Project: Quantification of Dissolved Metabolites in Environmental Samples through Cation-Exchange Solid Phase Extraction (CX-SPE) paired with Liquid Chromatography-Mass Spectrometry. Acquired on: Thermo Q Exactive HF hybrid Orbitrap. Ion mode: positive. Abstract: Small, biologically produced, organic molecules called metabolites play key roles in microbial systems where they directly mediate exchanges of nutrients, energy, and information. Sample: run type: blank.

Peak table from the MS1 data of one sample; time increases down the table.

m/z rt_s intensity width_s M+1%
261.121 280 1.8e4 7 -
105.034 280 1.8e4 7 -
217.089 280 1.7e4 7 -
61.068 280 1.6e4 14 -
170.129 280 1.6e4 8 -
258.243 280 1.6e4 25 -
95.050 281 2.2e4 36 -
220.169 281 1.9e4 42 -
131.082 281 1.5e4 7 -
105.045 282 1.2e5 13 -
229.199 282 3.0e4 164 -
717.127 282 2.1e4 8 -
403.234 282 1.6e4 8 -
152.107 282 1.6e4 7 -
120.081 283 5.2e4 34 -
134.096 283 3.2e4 30 -
536.165 283 1.8e4 9 -
204.124 283 1.7e4 8 -
345.180 283 1.7e4 6 -
228.215 283 1.6e4 11 -
170.097 283 1.5e4 11 -
96.056 283 7.6e4 15 -
120.056 283 4.8e4 17 -
106.065 283 2.7e4 20 -
213.094 284 1.1e5 6 -
86.097 284 2.0e4 12 -
210.185 284 2.0e4 10 -
416.215 284 1.9e4 8 -
500.922 284 1.8e4 13 -
190.097 284 1.8e4 8 -
156.138 284 1.6e4 7 -
117.066 285 4.5e4 22 -
144.081 285 3.5e4 23 -
136.076 285 2.5e4 48 -
82.053 285 2.1e4 12 -
163.087 285 1.8e4 8 -
126.077 286 3.1e4 13 -
381.109 286 2.4e4 48 -
410.374 286 2.3e4 16 -
115.123 286 1.9e4 10 -
436.342 286 1.8e4 26 -
102.055 286 1.7e4 12 -
331.201 287 2.8e4 279 -
226.108 287 2.7e4 223 -
140.143 287 2.4e4 14 -
137.082 287 2.0e4 16 -
294.133 287 2.0e4 22 -
155.082 287 1.9e4 8 -
613.245 287 1.9e4 21 -
370.186 287 1.5e4 10 -
159.030 288 2.3e4 19 -
85.040 288 1.7e4 19 -
111.081 288 1.5e4 14 -
244.264 289 2.6e4 123 -
209.129 289 2.0e4 23 -
281.150 289 1.9e4 17 -
196.169 289 1.6e4 9 -
245.095 290 2.2e4 54 -
164.093 290 2.0e4 18 -
140.071 291 1.9e4 31 -
268.104 292 4.6e4 22 -
345.181 292 2.3e4 8 -
67.030 292 2.1e4 28 -
452.321 292 2.1e4 20 -
100.087 292 2.1e4 59 -
288.144 292 2.1e4 31 -
302.138 292 2.0e4 20 -
113.060 292 2.0e4 95 -
135.067 292 1.9e4 20 -
121.076 292 1.9e4 18 -
422.202 292 1.8e4 9 -
105.070 292 1.6e4 5 -
126.077 293 3.6e4 7 -
138.969 293 2.2e4 37 -
275.094 293 2.1e4 17 -
406.222 293 1.7e4 9 -
219.047 293 1.6e4 15 -
292.014 295 5.8e4 306 -
148.112 295 3.2e4 66 -
177.113 295 2.5e4 28 -
420.006 295 2.4e4 17 -
134.118 295 2.4e4 26 -
741.230 295 1.8e4 8 -
152.107 295 1.5e4 10 -
105.045 296 1.3e5 24 -
213.094 296 1.3e5 8 -
485.180 296 4.3e4 17 -
243.149 296 4.2e4 235 -
318.170 296 3.9e4 25 -
620.943 296 2.6e4 30 -
127.050 296 2.5e4 50 -
308.197 296 2.3e4 16 -
316.175 296 2.2e4 11 -
403.234 296 2.1e4 11 -
217.107 296 2.0e4 77 -
183.102 296 1.6e4 8 -
61.061 296 1.6e4 18 -
343.295 297 5.4e4 103 -
193.002 297 3.3e4 320 -
371.229 297 2.5e4 116 -
161.096 297 2.4e4 118 -
613.245 297 2.4e4 9 -
108.081 297 2.3e4 7 -
137.082 297 1.7e4 19 -
336.180 297 6.7e4 96 -
272.092 297 5.9e4 24 -
156.102 297 3.0e4 66 -
257.165 297 3.0e4 89 -
354.051 297 2.7e4 32 -
299.160 297 2.6e4 78 -
572.631 297 2.4e4 10 -
158.081 297 2.4e4 61 -
280.170 297 2.1e4 15 -
220.169 297 1.9e4 12 -
132.056 297 1.9e4 10 -
591.403 297 1.9e4 14 -
310.311 297 1.6e4 5 -
353.207 298 4.0e4 122 -
123.941 298 3.4e4 12 -
335.029 298 3.3e4 22 -
277.922 298 3.3e4 13 -
384.978 298 2.7e4 50 -
531.144 298 2.6e4 20 -
166.080 298 2.4e4 17 -
179.064 298 2.3e4 52 -
246.134 298 2.2e4 26 -
252.138 298 2.2e4 62 -
283.165 298 2.2e4 17 -
210.185 298 2.0e4 6 -
223.977 299 6.3e4 307 -
487.654 299 4.7e4 16 -
148.993 299 3.3e4 16 -
178.058 299 3.2e4 355 -
700.097 299 3.2e4 13 -
297.049 299 3.1e4 197 -
279.159 299 2.7e4 151 -
137.071 299 2.6e4 181 -
445.667 299 2.6e4 7 -
255.207 299 2.2e4 114 -
377.063 299 2.2e4 9 -
209.129 299 2.1e4 47 -
382.109 299 2.0e4 14 -
224.092 299 2.0e4 4 -
358.234 299 2.0e4 23 -
86.097 299 1.9e4 12 -
297.192 299 1.9e4 11 -
420.332 299 1.8e4 8 -
215.103 299 1.8e4 6 -
354.336 299 1.8e4 13 -
198.112 299 1.8e4 19 -
214.180 299 1.5e4 5 -
404.032 300 1.3e5 19 -
615.120 300 7.5e4 18 -
581.123 300 4.0e4 12 -
475.297 300 3.5e4 108 -
424.598 300 2.8e4 10 -
230.118 300 2.4e4 10 -
352.321 300 2.3e4 7 -
115.123 300 1.9e4 5 -
273.147 300 1.7e4 10 -
228.123 301 1.1e5 198 -
181.102 301 6.5e4 15 -
192.944 301 6.3e4 14 -
489.010 301 5.1e4 14 -
288.290 301 4.8e4 302 -
211.294 301 2.9e4 8 -
339.264 301 2.8e4 93 -
212.900 301 2.6e4 8 -
251.985 301 2.4e4 138 -
143.118 301 2.1e4 8 -
194.129 301 2.1e4 54 -
218.211 301 2.0e4 73 -
158.118 301 1.9e4 12 -
150.091 301 1.9e4 32 -
217.089 301 1.8e4 21 -
329.170 301 1.7e4 19 -
396.395 302 7.8e4 12 -
298.176 302 2.8e4 32 -
149.060 302 1.6e4 7 -
189.066 303 5.6e4 26 -
442.274 303 4.6e4 59 -
320.058 303 3.1e4 19 -
394.234 303 2.5e4 101 -
163.087 303 2.4e4 12 -
121.076 303 2.3e4 9 -
240.142 303 2.0e4 35 -
416.373 303 2.0e4 7 -
261.160 303 2.0e4 17 -
102.055 303 1.7e4 15 -
536.165 303 1.7e4 8 -
897.854 303 1.6e4 10 -
166.086 304 3.3e4 60 -
227.183 304 2.5e4 168 -
234.185 304 2.3e4 18 -
227.241 304 2.3e4 12 -
134.090 304 2.2e4 20 -
164.136 304 1.8e4 24 -
178.986 304 1.6e4 9 -
146.118 306 1.8e4 13 -
136.971 307 2.2e4 34 -
137.065 307 1.8e4 16 -
82.066 307 1.8e4 7 -
135.097 308 1.1e5 20 18
97.042 308 9.0e4 14 -
154.098 308 5.7e4 20 -
151.091 308 4.3e4 23 -
412.992 308 2.3e4 37 -
215.103 308 1.9e4 24 -
340.123 308 1.8e4 22 -
182.190 308 1.5e4 7 -
136.112 309 1.8e4 7 -
357.967 309 1.6e4 16 -
105.070 309 1.5e4 8 -
401.248 309 4.7e4 135 -
127.125 309 3.7e4 13 -
493.327 309 2.4e4 56 -
346.025 309 2.3e4 14 -
453.190 309 2.0e4 10 -
153.066 309 1.7e4 13 -
97.051 310 2.9e4 7 -
61.062 310 2.3e4 37 -
98.061 310 1.9e4 4 -
422.202 310 1.9e4 19 -
452.321 310 1.8e4 14 -
251.223 311 1.6e4 17 -
163.050 312 3.5e4 57 -
256.264 312 3.3e4 177 -
416.021 312 2.2e4 6 -
421.233 312 2.1e4 59 -
173.130 312 2.0e4 11 -
131.082 312 1.8e4 17 -
226.211 312 1.5e4 5 -
159.030 312 1.4e4 9 -
213.094 313 1.2e5 55 -
175.140 313 2.3e4 13 -
230.118 313 2.3e4 10 -
143.118 313 2.1e4 29 -
318.300 313 2.1e4 72 -
268.155 313 2.1e4 22 -
388.196 313 1.9e4 6 -
308.197 313 1.8e4 26 -
82.945 313 1.8e4 5 -
216.066 313 1.8e4 36 -
155.082 313 1.7e4 13 -
164.093 313 1.6e4 9 -
170.096 313 1.5e4 23 -
708.512 313 1.4e4 16 -
245.194 315 1.5e4 7 -
445.667 316 2.3e4 23 -
335.978 316 2.2e4 28 -
89.060 316 2.2e4 21 -
208.170 317 3.0e4 60 -
88.022 317 1.9e4 17 -
227.236 317 1.8e4 15 -
406.057 317 1.7e4 6 -
193.159 317 1.5e4 7 -
105.045 318 1.2e5 15 -
103.956 318 1.9e4 24 -
167.118 318 1.6e4 22 -
244.118 318 1.6e4 8 -
294.032 319 4.0e4 81 -
283.165 319 1.7e4 17 -
211.294 320 2.2e4 8 -
381.109 320 2.1e4 22 -
153.066 320 1.9e4 17 -
94.053 320 1.9e4 14 -
140.071 320 1.7e4 8 -
89.108 321 2.4e4 87 -
258.243 321 2.0e4 21 -
371.327 321 1.9e4 14 -
216.124 321 1.8e4 8 -
67.030 322 2.2e4 7 -
100.040 322 2.0e4 24 -
226.211 322 1.7e4 9 -
141.102 322 1.7e4 21 -
302.138 322 1.5e4 10 -
369.101 323 2.9e4 18 -
354.336 323 2.7e4 22 -
149.060 323 2.4e4 7 -
141.114 323 2.0e4 21 -
146.081 323 1.8e4 6 -
152.071 323 1.7e4 16 -
93.034 324 2.9e4 347 -
212.900 324 2.4e4 17 -
181.109 324 1.6e4 13 -
105.034 325 1.9e4 11 -
164.093 325 1.8e4 9 -
107.086 325 1.4e4 11 -
176.118 326 1.7e4 5 -
181.033 327 2.6e4 23 -
210.185 327 1.8e4 24 -
82.053 327 1.8e4 29 -
164.118 328 1.8e4 8 -
141.102 328 1.6e4 12 -
175.098 329 2.5e4 136 -
138.969 329 1.8e4 43 -
452.321 329 1.5e4 8 -
119.086 330 1.8e4 10 -
178.986 330 1.8e4 22 -
358.234 330 1.4e4 7 -
136.971 331 1.8e4 19 -
100.087 331 1.7e4 37 -
131.082 331 1.6e4 8 -
224.100 332 3.0e4 120 -
416.021 332 2.1e4 28 -
211.294 332 2.1e4 27 -
150.091 332 2.0e4 20 -
140.143 332 1.6e4 14 -
370.186 332 1.6e4 11 -
164.136 332 1.6e4 7 -
112.062 333 7.3e4 11 -
96.056 333 7.2e4 9 -
120.056 333 4.6e4 11 -
297.160 333 3.4e4 274 -
106.065 333 2.9e4 9 -
144.081 333 2.7e4 15 -
245.981 333 2.1e4 12 -
86.097 333 2.1e4 13 -
220.169 333 2.1e4 44 -
294.133 333 2.0e4 15 -
140.959 333 2.0e4 19 -
140.071 333 1.8e4 7 -
156.081 333 1.7e4 23 -
385.197 333 1.5e4 7 -
261.121 334 2.5e4 76 -
148.112 334 2.5e4 69 -
297.049 334 2.3e4 67 -
302.138 334 1.9e4 33 -
219.047 334 1.6e4 6 -
493.327 334 1.5e4 5 -
98.060 335 2.3e4 69 -
149.060 335 2.1e4 8 -
299.160 335 2.0e4 31 -
137.082 335 2.0e4 23 -
240.142 335 1.9e4 26 -
288.144 335 1.9e4 24 -
97.051 335 1.8e4 16 -
439.211 336 1.7e4 10 -
85.040 336 1.7e4 11 -
136.076 337 2.1e4 88 -
95.050 337 2.1e4 33 -
422.203 337 2.0e4 13 -
135.044 337 2.0e4 6 -
283.165 337 1.8e4 7 -
96.058 337 1.7e4 29 -
252.940 338 1.7e4 4 -
217.089 338 1.4e4 7 -
105.045 339 1.2e5 16 -
109.102 339 2.4e4 157 -
164.107 339 2.3e4 40 -
410.374 339 1.7e4 24 -
550.709 340 2.2e4 8 -
663.454 340 1.9e4 25 -
289.176 340 1.8e4 23 -
304.176 340 1.6e4 8 -
193.159 340 1.4e4 8 -
420.121 341 1.2e5 163 -
126.077 341 2.8e4 10 -
312.041 341 2.4e4 33 -
108.081 341 2.1e4 50 -
421.173 341 1.8e4 9 -
94.053 341 1.7e4 24 -
218.211 341 1.6e4 11 -
475.143 341 1.6e4 6 -
382.201 341 2.4e4 34 -
210.185 341 2.4e4 18 -
268.154 341 2.1e4 18 -
179.064 341 1.9e4 45 -
536.165 341 1.9e4 8 -
227.226 341 1.9e4 9 -
281.150 341 1.9e4 10 -
119.086 341 1.8e4 12 -
215.103 341 1.8e4 20 -
246.134 341 1.6e4 29 -
406.056 341 1.5e4 7 -
140.959 342 2.4e4 18 -
298.176 342 1.8e4 11 -
466.991 342 1.7e4 13 -
128.071 343 2.3e4 45 -
177.113 343 2.2e4 85 -
207.124 343 2.2e4 219 -
182.118 343 2.1e4 8 -
156.138 343 1.8e4 22 -
385.197 343 1.4e4 7 -
121.029 344 2.7e4 304 -
180.113 344 1.8e4 50 -
135.067 344 1.8e4 25 -
146.118 345 2.3e4 57 -
149.060 346 1.9e4 13 -
82.049 346 1.6e4 24 -
144.927 347 2.4e4 58 -
398.125 348 3.5e4 84 -
82.945 348 2.2e4 68 -
145.097 348 2.2e4 59 -
316.321 348 1.7e4 6 -
258.243 348 1.6e4 10 -
163.123 348 1.6e4 18 -
166.050 348 1.5e4 9 -
126.077 349 3.2e4 15 -
352.047 349 2.7e4 34 -
